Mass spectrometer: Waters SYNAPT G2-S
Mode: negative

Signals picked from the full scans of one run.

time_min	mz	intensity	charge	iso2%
0.76	143.035	1.4e3	-	-
0.76	152.986	8.1e2	-	-
0.85	141.019	1.4e3	-	-
0.85	115.003	1.3e3	-	-
0.85	224.996	1.0e3	-	-
0.85	127.051	6.5e2	-	-
0.91	243.062	1.6e3	-	-
0.91	254.855	9.8e2	-	-
0.91	284.990	7.9e2	-	-
0.99	258.991	1.4e3	-	-
0.99	228.940	1.0e3	-	-
0.99	474.881	7.7e2	-	-
0.99	151.887	7.4e2	-	-
0.99	490.854	4.0e2	-	-
0.99	152.917	3.7e2	-	-
1.04	280.989	1.4e3	-	-
1.04	562.931	1.2e3	-	-
1.04	213.002	1.1e3	-	-
1.04	199.941	1.1e3	-	-
1.04	421.004	1.1e3	-	-
1.04	347.945	1.0e3	-	-
1.04	442.004	1.0e3	-	-
1.04	370.906	7.6e2	-	-
1.04	289.936	6.9e2	-	-
1.04	173.093	6.8e2	-	-
1.04	180.912	6.3e2	-	-
1.04	270.960	4.3e2	-	-
1.10	188.056	1.8e3	-	-
1.10	248.969	1.7e3	-	-
1.10	344.039	1.3e3	-	-
1.10	292.958	1.2e3	-	-
1.10	148.040	1.2e3	-	-
1.10	365.011	1.2e3	-	-
1.10	485.086	5.6e2	-	-
1.18	342.941	1.8e3	-	-
1.18	440.011	1.5e3	-	-
1.18	141.019	1.2e3	-	-
1.18	110.025	3.9e2	-	-
1.18	187.025	3.6e2	-	-
1.18	115.040	3.5e2	-	-
1.18	245.093	3.4e2	-	-
1.24	245.114	1.3e3	-	-
1.24	236.968	1.1e3	-	-
1.24	206.989	9.2e2	-	-
1.24	267.096	8.2e2	-	-
1.24	463.015	5.0e2	-	-
1.24	440.091	4.5e2	-	-
1.24	336.039	3.9e2	-	-
1.32	343.067	1.7e3	-	-
1.32	186.929	1.3e3	-	-
1.32	154.062	1.1e3	-	-
1.32	257.077	1.0e3	-	-
1.32	323.038	6.2e2	-	-
1.32	331.967	3.9e2	-	-
1.32	245.859	2.7e2	-	-
1.38	198.040	1.6e3	-	-
1.38	365.048	1.6e3	1	-
1.38	382.099	1.2e3	-	-
1.38	289.056	1.0e3	-	-
1.38	190.011	8.3e2	-	-
1.38	254.917	8.2e2	-	-
1.38	229.120	5.6e2	-	-
1.38	200.056	3.4e2	-	-
1.38	235.925	3.4e2	-	-
1.38	211.024	2.6e2	-	-
1.45	103.040	1.7e3	-	-
1.45	229.069	1.0e3	-	-
1.45	230.013	8.4e2	-	-
1.45	212.002	4.6e2	-	-
1.45	122.061	4.4e2	-	-
1.45	254.925	4.2e2	-	-
1.45	289.087	2.6e2	-	-
1.45	112.052	2.2e2	-	-
1.51	163.061	1.7e3	-	-
1.51	108.045	1.3e3	-	-
1.51	174.956	1.2e3	-	-
1.51	135.031	8.5e2	-	-
1.51	311.119	6.6e2	-	-
1.51	232.997	5.6e2	-	-
1.51	130.966	4.6e2	-	-
1.51	254.066	4.2e2	-	-
1.51	101.941	3.7e2	-	-
1.51	248.900	3.1e2	-	-
1.57	198.076	1.5e3	-	-
1.57	143.035	1.5e3	-	-
1.57	387.053	1.4e3	-	-
1.57	145.931	7.6e2	-	-
1.57	339.034	6.5e2	-	-
1.57	186.077	6.2e2	-	-
1.57	316.999	5.1e2	-	-
1.57	112.986	4.7e2	-	-
1.57	248.962	3.6e2	-	-
1.57	239.902	3.1e2	-	-
1.65	405.102	1.7e3	-	-
1.65	271.005	1.6e3	-	-
1.65	317.050	1.2e3	1	-
1.65	234.991	1.2e3	-	-
1.65	338.993	1.1e3	-	-
1.65	164.071	9.1e2	-	-
1.65	269.077	5.5e2	-	-
